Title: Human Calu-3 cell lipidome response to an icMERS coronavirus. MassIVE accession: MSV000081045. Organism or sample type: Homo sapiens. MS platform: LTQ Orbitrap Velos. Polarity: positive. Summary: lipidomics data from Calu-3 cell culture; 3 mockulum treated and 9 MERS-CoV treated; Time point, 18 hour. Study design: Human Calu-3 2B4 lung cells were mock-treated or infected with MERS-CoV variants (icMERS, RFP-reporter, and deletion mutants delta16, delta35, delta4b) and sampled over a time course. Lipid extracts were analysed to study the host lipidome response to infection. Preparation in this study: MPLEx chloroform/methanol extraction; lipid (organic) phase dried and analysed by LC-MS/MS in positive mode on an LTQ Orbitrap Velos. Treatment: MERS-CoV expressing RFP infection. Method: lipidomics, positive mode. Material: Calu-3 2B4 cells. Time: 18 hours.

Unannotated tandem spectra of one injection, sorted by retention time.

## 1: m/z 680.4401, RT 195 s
mz = np.array([268.9983, 532.2637, 186.9952, 270.0017, 187.9988, 104.9920, 531.2614])
intensity = np.array([100.0, 91.8, 53.3, 52.1, 15.6, 13.0, 11.8])

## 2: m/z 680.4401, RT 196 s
mz = np.array([516.0891, 663.4572, 515.0767, 598.1077, 532.3465, 517.0927, 434.0728, 599.1620, 597.0309, 433.0417])
intensity = np.array([100.0, 47.3, 43.8, 16.7, 12.8, 8.2, 4.2, 4.0, 3.9, 3.1])

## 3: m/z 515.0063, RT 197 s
mz = np.array([186.9954, 268.9986, 104.9922])
intensity = np.array([100.0, 50.0, 31.7])

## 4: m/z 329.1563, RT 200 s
mz = np.array([329.1571, 255.1203, 197.0784, 181.0835, 137.0573, 183.0627, 123.0416, 195.0992, 164.9205, 197.1148, 138.0651, 125.0209, 239.0893, 237.1101])
intensity = np.array([100.0, 60.7, 21.9, 20.2, 19.4, 18.3, 17.8, 15.9, 8.3, 4.2, 3.8, 3.6, 2.6, 2.2])

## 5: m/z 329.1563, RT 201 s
mz = np.array([255.0952, 195.0489, 196.9915, 136.9458, 183.0132, 181.0316, 122.9635, 246.9137, 269.1087, 239.1118, 137.9239, 311.2292])
intensity = np.array([100.0, 29.2, 27.4, 26.5, 19.3, 18.0, 14.0, 6.1, 4.6, 3.9, 3.4, 3.3])

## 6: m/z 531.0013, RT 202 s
mz = np.array([473.1404, 513.5198, 487.1233, 299.3740, 239.0807, 381.1878, 231.1898, 514.6014, 443.4219, 502.0172, 177.1253, 454.3618, 355.3996, 293.3332])
intensity = np.array([100.0, 84.0, 47.2, 34.7, 28.4, 25.6, 23.2, 22.2, 21.8, 21.6, 21.4, 21.2, 18.7, 17.4])

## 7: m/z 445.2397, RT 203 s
mz = np.array([371.2589, 429.1483, 195.0273, 253.1227, 311.1819, 181.0246, 239.1139, 136.9559, 313.1775, 197.1064, 428.4636, 255.1581, 427.3065, 341.1383])
intensity = np.array([100.0, 84.4, 82.6, 53.2, 45.8, 27.8, 19.4, 19.3, 14.9, 13.3, 13.0, 11.8, 9.5, 5.6])

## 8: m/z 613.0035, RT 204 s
mz = np.array([531.3768, 357.1845, 595.1593, 355.0899, 596.3147, 164.8127, 286.1334, 358.2040, 573.0186, 356.0972, 536.6310, 426.4130, 529.2852, 295.1384])
intensity = np.array([100.0, 70.1, 62.5, 42.5, 29.8, 19.8, 19.4, 19.0, 17.9, 17.7, 16.4, 15.7, 14.6, 14.3])

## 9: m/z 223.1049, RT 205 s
mz = np.array([205.1599, 177.1784, 195.1895, 207.0982, 187.1519, 123.1292, 135.0832, 181.2236, 178.0790, 179.1772, 191.1859, 150.8516, 163.1465, 121.1200])
intensity = np.array([100.0, 39.5, 16.5, 14.3, 10.6, 9.2, 8.5, 7.6, 6.9, 6.7, 6.6, 6.4, 6.4, 6.2])

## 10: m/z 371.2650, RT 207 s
mz = np.array([171.0717, 259.2027, 354.9916, 133.0597, 128.9789, 353.2149, 177.0997, 241.1984, 147.0495, 313.1693])
intensity = np.array([100.0, 12.7, 11.1, 6.3, 5.8, 5.0, 4.9, 4.8, 4.0, 3.8])

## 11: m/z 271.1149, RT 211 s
mz = np.array([197.0300, 140.1826, 253.1793, 254.2551, 137.1353, 139.0887, 183.0586, 243.1852, 235.1955, 240.2402, 179.0529, 225.2249, 159.0396, 211.1791])
intensity = np.array([100.0, 92.8, 77.8, 43.6, 28.0, 24.4, 22.9, 22.7, 21.7, 19.5, 18.2, 17.0, 12.2, 10.4])

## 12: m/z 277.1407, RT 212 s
mz = np.array([277.1412, 164.9297, 156.9484, 128.9534, 186.9128, 247.9751, 161.1482, 257.0878, 174.0536, 263.8038])
intensity = np.array([100.0, 31.9, 23.4, 14.0, 5.5, 3.9, 3.8, 3.8, 3.3, 2.8])

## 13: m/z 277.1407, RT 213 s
mz = np.array([259.1520, 231.1401, 235.2910, 259.9973, 176.0343, 156.9728, 203.1447, 164.9360, 217.0992, 249.0074, 219.2332, 145.9868, 194.9396, 232.9534])
intensity = np.array([100.0, 43.5, 40.6, 27.4, 26.7, 25.4, 24.4, 20.7, 16.8, 15.0, 14.7, 14.3, 14.1, 13.0])

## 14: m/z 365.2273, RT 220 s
mz = np.array([347.1847, 305.1635, 348.2421, 277.2598, 223.8101, 307.3722, 321.0930, 333.2372, 360.0015, 155.0277, 349.4181, 133.9884, 357.3011, 297.2574])
intensity = np.array([100.0, 48.5, 29.1, 26.6, 19.7, 19.2, 19.1, 16.6, 16.1, 13.8, 13.0, 13.0, 12.2, 11.0])

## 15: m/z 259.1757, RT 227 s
mz = np.array([58.9873, 241.1688, 201.1104, 227.1539, 242.1778, 223.1265, 185.1613, 202.0566, 140.1522, 199.2164, 213.1836, 156.1910, 231.1921])
intensity = np.array([100.0, 34.0, 19.9, 11.0, 8.5, 7.0, 5.4, 5.2, 4.8, 3.7, 3.5, 3.5, 3.0])

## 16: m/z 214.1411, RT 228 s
mz = np.array([196.1147, 197.1329, 138.0475, 139.0342, 140.0885, 195.2081, 154.0869, 153.1737, 123.1255, 178.1376, 141.1059, 186.0706, 170.1123, 158.0527])
intensity = np.array([100.0, 45.7, 36.4, 27.1, 17.2, 12.9, 12.8, 10.3, 8.4, 7.2, 7.0, 6.6, 6.5, 6.3])

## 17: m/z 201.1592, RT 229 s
mz = np.array([171.0619, 74.0319, 138.0611, 183.0925, 156.0640, 168.0975, 184.0896, 153.0282, 123.0599, 102.0010, 173.1275, 110.9985, 145.0230, 128.0380])
intensity = np.array([100.0, 99.5, 64.8, 64.5, 54.9, 30.0, 25.9, 17.5, 16.1, 13.7, 13.0, 12.7, 6.0, 5.9])

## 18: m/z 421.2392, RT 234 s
mz = np.array([403.1582, 404.1546, 363.1142, 389.4149, 359.2627, 385.2560, 333.1689, 236.0695, 166.1649, 235.1718, 368.3765, 250.1224, 386.2497, 217.0261])
intensity = np.array([100.0, 39.5, 34.0, 29.3, 22.1, 17.5, 15.3, 14.1, 14.0, 13.5, 12.8, 12.4, 12.3, 11.4])

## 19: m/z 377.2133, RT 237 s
mz = np.array([359.1674, 368.1136, 360.1133, 354.7560, 368.7522, 319.3745, 174.1031, 133.0707, 341.4065, 333.1609, 345.2387, 228.2709, 263.1744, 88.9993])
intensity = np.array([100.0, 64.3, 56.2, 36.4, 35.8, 33.3, 28.4, 26.6, 26.2, 26.1, 24.5, 23.9, 21.8, 20.1])

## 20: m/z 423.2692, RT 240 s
mz = np.array([405.3255, 365.1873, 335.2187, 171.1499, 294.9974, 132.9198, 138.8912, 122.8421, 287.9427])
intensity = np.array([100.0, 98.8, 76.3, 73.2, 70.8, 67.9, 65.7, 62.9, 59.4])

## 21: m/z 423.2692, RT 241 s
mz = np.array([405.2764, 365.2515, 347.3246, 329.2829, 414.8050, 406.1984, 363.1834, 223.1050, 349.2030, 213.1121, 391.3296, 165.0024, 140.1394, 323.2189])
intensity = np.array([100.0, 72.7, 56.5, 37.8, 27.5, 27.1, 24.3, 22.1, 20.2, 20.0, 19.0, 15.8, 15.3, 14.1])

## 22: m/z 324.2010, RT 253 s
mz = np.array([306.1956, 307.1671, 289.1230, 305.3011, 288.2127, 266.2109, 267.1358, 192.9295, 251.1762, 239.1676, 170.1829, 123.0750, 264.1747, 172.1153])
intensity = np.array([100.0, 51.3, 20.1, 18.9, 15.4, 10.4, 10.2, 9.0, 7.4, 7.1, 6.9, 6.3, 5.4, 5.1])

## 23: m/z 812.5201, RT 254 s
mz = np.array([207.9981, 133.0859, 627.5327, 605.5505, 120.9662, 341.3051, 177.1128, 193.8133, 104.9037, 584.5598, 564.7222, 297.8596, 203.9115, 769.7498])
intensity = np.array([100.0, 67.8, 27.6, 26.1, 22.6, 18.6, 10.3, 8.8, 8.2, 7.9, 7.1, 6.9, 6.8, 6.5])

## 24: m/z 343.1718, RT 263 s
mz = np.array([255.1111, 269.1692, 195.0500, 197.0661, 181.1133, 122.9617, 325.3170, 211.1170, 137.0524, 183.0360, 326.4044, 283.2199, 253.1620, 311.3400])
intensity = np.array([100.0, 31.7, 20.3, 18.5, 17.5, 16.8, 11.4, 10.1, 9.8, 9.7, 5.7, 3.1, 3.1, 3.0])

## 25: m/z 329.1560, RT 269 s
mz = np.array([255.1280, 197.0417, 183.0237, 269.1631, 136.9560, 195.0596, 181.0432, 311.1957, 138.9978, 123.0473, 211.1075, 252.9647, 310.2340, 251.0715])
intensity = np.array([100.0, 78.2, 28.6, 24.7, 20.9, 15.9, 15.8, 15.4, 10.1, 9.2, 8.9, 6.9, 6.6, 5.6])

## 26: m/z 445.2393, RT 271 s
mz = np.array([371.1823, 195.0343, 253.0905, 313.1685, 385.2703, 180.9875, 311.1526, 136.9570, 429.1090, 255.1811, 239.0682, 182.9896, 237.1199, 197.0474])
intensity = np.array([100.0, 63.0, 60.2, 58.2, 47.6, 30.2, 26.3, 15.2, 13.4, 12.2, 12.2, 9.1, 6.8, 6.0])

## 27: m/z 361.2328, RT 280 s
mz = np.array([174.1488, 91.0540, 271.2091, 92.0567, 121.0995, 170.1172, 118.0486])
intensity = np.array([100.0, 77.5, 52.4, 29.0, 21.5, 21.5, 16.6])

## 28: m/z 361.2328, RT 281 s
mz = np.array([343.1960, 344.2776, 174.1493, 270.8903, 156.0826, 283.3381, 253.1989, 325.2372, 301.0246, 303.1842, 345.3688, 277.1729, 245.0830, 305.1662])
intensity = np.array([100.0, 19.0, 17.7, 12.3, 10.6, 10.0, 8.9, 8.7, 7.8, 7.2, 6.9, 6.5, 6.4, 5.9])

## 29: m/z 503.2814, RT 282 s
mz = np.array([503.2799, 311.1831, 253.1412, 429.2460, 195.0993, 371.2059, 443.2982, 369.2252, 239.1255, 181.0836, 197.1149, 297.1676, 139.0730, 313.1620])
intensity = np.array([100.0, 27.5, 22.1, 20.0, 17.7, 12.2, 9.4, 8.1, 7.2, 7.1, 6.4, 5.1, 3.6, 2.9])

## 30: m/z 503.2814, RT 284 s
mz = np.array([429.2286, 253.0989, 311.1659, 371.2374, 195.0093, 443.2697, 369.2165, 180.9830, 239.0909, 313.1836, 297.1731, 255.0905, 383.2514, 197.0412])
intensity = np.array([100.0, 86.0, 73.7, 63.5, 55.2, 43.9, 29.7, 18.2, 16.7, 13.8, 11.6, 11.4, 11.2, 9.3])

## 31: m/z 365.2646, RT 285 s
mz = np.array([347.2216, 307.1767, 174.1113, 348.2227, 320.2891, 305.1724, 319.2726, 265.2386, 122.9027, 277.1135, 249.1958, 251.2429, 224.1340, 156.1687])
intensity = np.array([100.0, 55.6, 44.0, 29.7, 24.5, 15.8, 12.4, 11.4, 10.8, 10.1, 9.8, 9.8, 9.3, 8.1])

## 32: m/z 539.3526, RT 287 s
mz = np.array([463.3354, 215.0583, 481.2752, 445.4179, 123.0760, 181.0341, 521.5089, 157.0639, 427.2135, 522.3601, 411.4164, 530.8823, 137.0511, 409.3684])
intensity = np.array([100.0, 91.0, 48.0, 42.6, 38.0, 34.8, 24.2, 13.0, 12.9, 10.9, 9.5, 9.4, 8.0, 8.0])

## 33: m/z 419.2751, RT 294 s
mz = np.array([401.2327, 334.3375, 275.1270, 293.2928, 402.3310, 361.2519, 292.2734, 363.2761, 320.3190, 127.0911, 374.3101, 335.2243, 319.3227, 387.3414])
intensity = np.array([100.0, 45.5, 42.3, 29.8, 23.8, 22.8, 22.3, 19.7, 18.0, 16.1, 15.9, 15.3, 14.5, 14.3])

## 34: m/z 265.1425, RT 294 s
mz = np.array([149.0598, 265.1413, 247.1329, 219.1382, 247.1683, 137.0961, 123.0803, 121.0284, 163.0756])
intensity = np.array([100.0, 57.7, 34.5, 26.1, 6.7, 6.1, 3.9, 3.5, 3.2])

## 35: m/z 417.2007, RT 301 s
mz = np.array([399.2624, 400.3059, 359.2665, 332.2425, 329.2369, 343.3899, 385.2571, 372.2597, 271.2422, 354.3795, 200.2376, 262.2205, 341.1569, 373.1010])
intensity = np.array([100.0, 36.9, 27.8, 27.1, 25.0, 15.3, 14.6, 14.5, 12.9, 11.7, 11.4, 11.3, 9.1, 9.0])

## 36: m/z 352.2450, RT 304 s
mz = np.array([334.3450, 335.2171, 208.1937, 194.1198, 224.1744, 317.3080, 209.2041, 292.1650, 307.2541, 222.1814, 294.2758, 254.2405, 305.2163, 343.7938])
intensity = np.array([100.0, 94.5, 45.0, 41.7, 21.7, 20.5, 18.6, 18.4, 17.2, 17.0, 15.5, 13.8, 9.9, 9.8])

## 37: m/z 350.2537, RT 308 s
mz = np.array([332.3514, 292.2810, 333.2587, 220.1376, 224.2239, 305.1607, 314.3118, 293.2272, 236.2081, 222.0499, 266.1836, 246.1136, 319.2802, 287.2022])
intensity = np.array([100.0, 98.1, 43.8, 29.2, 23.9, 9.9, 9.7, 8.2, 8.0, 7.2, 6.5, 6.2, 5.9, 4.9])

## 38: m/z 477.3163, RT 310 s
mz = np.array([459.3041, 419.2434, 383.2540, 460.3202, 401.3360, 365.2161, 378.2247, 418.3068, 251.1956, 468.2334, 349.3017, 229.0272, 157.0645, 287.1023])
intensity = np.array([100.0, 36.8, 30.7, 22.4, 18.2, 15.6, 13.8, 12.0, 10.9, 10.1, 9.8, 8.9, 7.6, 6.9])

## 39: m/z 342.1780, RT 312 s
mz = np.array([325.2873, 324.2158, 297.3300, 307.2444, 91.0453, 219.1514, 123.1332, 138.0340, 185.1563, 226.1654, 310.2520, 306.3381, 298.0540, 283.2286])
intensity = np.array([100.0, 83.3, 40.2, 31.6, 17.6, 17.3, 15.5, 13.7, 13.6, 12.9, 12.4, 12.1, 11.3, 10.1])

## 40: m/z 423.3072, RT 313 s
mz = np.array([347.1918, 365.2925, 378.3290, 405.2514, 215.0611, 363.2158, 329.2518, 213.0923, 406.2814, 139.0472, 349.2589, 323.3052, 123.0542, 309.0629])
intensity = np.array([100.0, 48.2, 25.0, 23.7, 15.3, 13.5, 13.0, 10.1, 6.4, 4.4, 4.4, 4.2, 3.7, 3.7])

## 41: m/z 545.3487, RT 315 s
mz = np.array([527.5291, 471.4890, 485.4002, 413.1943, 353.2700, 528.5469, 295.2221, 536.8359, 411.3736, 425.4289, 427.4463, 237.1581, 311.0930, 369.3465])
intensity = np.array([100.0, 88.0, 78.5, 63.2, 55.7, 48.3, 47.5, 46.3, 44.2, 43.7, 35.3, 30.7, 25.7, 25.5])

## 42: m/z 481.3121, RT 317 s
mz = np.array([405.1855, 423.2094, 156.9862, 215.0973, 387.1974, 463.3561, 273.0681, 421.3245, 181.1058, 371.2997, 369.2753, 462.4037, 122.9962, 464.4176])
intensity = np.array([100.0, 71.2, 18.4, 17.4, 16.0, 12.0, 9.3, 8.8, 7.7, 7.2, 6.5, 5.3, 5.2, 5.2])

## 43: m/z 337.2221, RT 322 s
mz = np.array([292.2378, 320.2416, 319.2318, 279.1618, 301.3207, 277.2321, 302.3008, 305.2878, 291.2770])
intensity = np.array([100.0, 31.8, 25.8, 9.2, 5.1, 4.2, 3.7, 3.6, 3.4])

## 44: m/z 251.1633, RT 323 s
mz = np.array([123.0803, 251.1621, 149.0596, 191.1430, 187.1482, 233.1526, 159.1168, 147.1168, 129.0546, 137.0961, 205.1224, 135.0804, 113.0594, 121.1011])
intensity = np.array([100.0, 92.9, 81.2, 35.1, 33.8, 31.0, 30.0, 28.1, 26.2, 22.3, 21.0, 20.4, 20.2, 18.7])

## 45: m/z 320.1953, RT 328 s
mz = np.array([302.1886, 237.1088, 303.1824, 264.0473, 246.1851, 263.1219, 301.2321, 195.1136, 99.0539, 285.2462, 227.0685, 275.2098, 219.0934, 125.1078])
intensity = np.array([100.0, 51.9, 46.6, 17.4, 16.9, 13.9, 10.1, 10.1, 9.1, 8.4, 7.5, 6.6, 5.5, 5.1])

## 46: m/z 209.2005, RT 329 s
mz = np.array([191.1362, 148.9691, 123.0333, 135.0626, 151.1376, 163.1427, 181.2084, 173.1415, 153.2010, 112.9998, 167.2151, 192.1701, 121.0956, 133.0633])
intensity = np.array([100.0, 33.5, 32.2, 13.7, 10.2, 9.6, 8.1, 8.0, 6.7, 6.3, 6.2, 5.3, 4.8, 3.6])

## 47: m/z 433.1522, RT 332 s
mz = np.array([377.1635, 334.2693, 321.0437, 279.1241, 415.3738, 335.2314, 245.0186, 416.3950, 215.1458, 223.0145, 376.2940, 271.2879, 378.2169, 100.1391])
intensity = np.array([100.0, 98.8, 49.9, 36.8, 29.3, 15.9, 15.3, 13.4, 13.2, 11.0, 6.5, 5.1, 4.8, 4.4])

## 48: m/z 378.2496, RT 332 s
mz = np.array([360.2281, 292.2018, 332.2337, 277.1549, 286.1554])
intensity = np.array([100.0, 35.4, 9.2, 7.1, 3.3])

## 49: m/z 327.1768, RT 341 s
mz = np.array([309.2131, 253.1098, 195.0507, 177.0205, 235.0674, 267.1344, 251.0583, 295.1266, 291.2653, 221.1070, 239.1003, 122.9807, 310.2518, 137.0253])
intensity = np.array([100.0, 97.0, 83.0, 66.4, 44.4, 43.2, 36.2, 27.8, 25.7, 25.3, 23.9, 21.0, 20.0, 19.7])

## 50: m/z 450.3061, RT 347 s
mz = np.array([392.3094, 432.3797, 394.1795, 391.3307, 433.3466, 393.4305, 441.8785, 374.3009, 387.2824, 405.2824, 414.3571, 431.4888, 390.4810, 418.3492])
intensity = np.array([100.0, 27.3, 21.6, 20.3, 11.7, 11.5, 9.1, 8.7, 7.6, 5.5, 5.1, 4.8, 4.4, 4.0])

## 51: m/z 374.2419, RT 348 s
mz = np.array([291.1278, 356.2307, 357.1954, 319.1284, 311.2002, 289.1806, 329.2234, 355.2893, 290.1736, 318.2274, 300.2298, 288.1616, 207.0590, 292.2499])
intensity = np.array([100.0, 87.4, 53.3, 27.2, 24.9, 23.8, 18.6, 14.1, 12.2, 11.0, 10.8, 9.7, 8.2, 8.1])

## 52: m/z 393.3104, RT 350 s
mz = np.array([293.1717, 376.2680, 320.2116, 292.1959, 348.2028, 375.2597, 122.9859, 254.2347, 374.2167, 294.2377, 337.1078, 335.2034, 333.1927, 330.1934])
intensity = np.array([100.0, 70.8, 67.6, 30.5, 21.0, 16.0, 13.4, 5.3, 4.8, 4.5, 4.5, 4.3, 4.0, 3.1])

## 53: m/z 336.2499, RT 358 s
mz = np.array([318.2804, 252.2027, 319.3376, 317.3105, 308.2462, 278.1967, 304.3263, 273.2217, 300.3024, 291.2868, 276.3217])
intensity = np.array([100.0, 25.8, 16.8, 14.7, 7.5, 5.5, 4.7, 3.8, 3.4, 3.4, 3.4])

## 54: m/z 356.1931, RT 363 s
mz = np.array([356.1926, 243.0572, 272.0978, 338.2065, 297.2045, 282.0809, 338.1411, 299.1852])
intensity = np.array([100.0, 8.0, 2.2, 1.5, 1.0, 0.7, 0.6, 0.6])

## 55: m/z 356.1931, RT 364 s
mz = np.array([243.0250, 338.2401, 339.2386, 297.2553, 300.2128, 296.1770, 293.3127, 258.2238, 321.2982, 255.2100, 254.1613, 292.3368, 298.2910, 240.1826])
intensity = np.array([100.0, 91.1, 64.1, 20.8, 17.4, 17.2, 15.7, 15.2, 13.3, 12.8, 12.7, 9.5, 8.4, 8.0])

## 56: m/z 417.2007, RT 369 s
mz = np.array([399.3081, 372.2943, 359.2830, 400.3374, 284.1917, 283.2091, 332.3682, 356.3225, 357.2940, 298.2361, 371.2455, 398.2753, 292.2168, 354.2580])
intensity = np.array([100.0, 33.5, 26.6, 22.3, 20.7, 17.9, 17.3, 16.0, 14.7, 14.4, 14.4, 14.3, 14.0, 13.1])

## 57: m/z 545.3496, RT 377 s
mz = np.array([353.2295, 295.1882, 429.2456, 471.2902, 411.2716, 237.1459, 311.1834, 253.1408, 369.2251, 413.2509, 355.2098, 297.1667, 239.1256, 195.0989])
intensity = np.array([100.0, 86.7, 60.6, 53.8, 50.8, 43.5, 40.8, 40.3, 40.3, 36.8, 35.7, 34.3, 32.0, 27.8])

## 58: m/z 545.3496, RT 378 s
mz = np.array([353.3398, 429.3674, 471.4328, 485.3764, 295.2527, 527.4091, 487.2489, 369.3233, 411.3868, 425.3680, 469.4113, 311.0419, 528.4246, 237.1754])
intensity = np.array([100.0, 92.1, 90.0, 86.0, 80.3, 62.2, 56.3, 53.2, 45.7, 38.1, 33.5, 32.9, 31.7, 31.1])

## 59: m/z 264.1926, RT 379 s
mz = np.array([264.1933, 183.0806, 149.0597, 150.0633, 246.1851, 247.1695, 232.1340, 165.0700])
intensity = np.array([100.0, 1.3, 1.3, 1.3, 1.2, 1.2, 0.9, 0.6])

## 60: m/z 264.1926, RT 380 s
mz = np.array([247.1269, 246.1313, 245.1266, 148.9559, 232.0816, 229.1439, 235.0909, 189.1303, 236.1407, 218.1149, 150.0311, 190.0636, 201.1512, 217.1248])
intensity = np.array([100.0, 47.8, 33.1, 31.7, 18.4, 14.1, 13.8, 13.1, 10.7, 10.4, 9.0, 8.5, 8.0, 8.0])
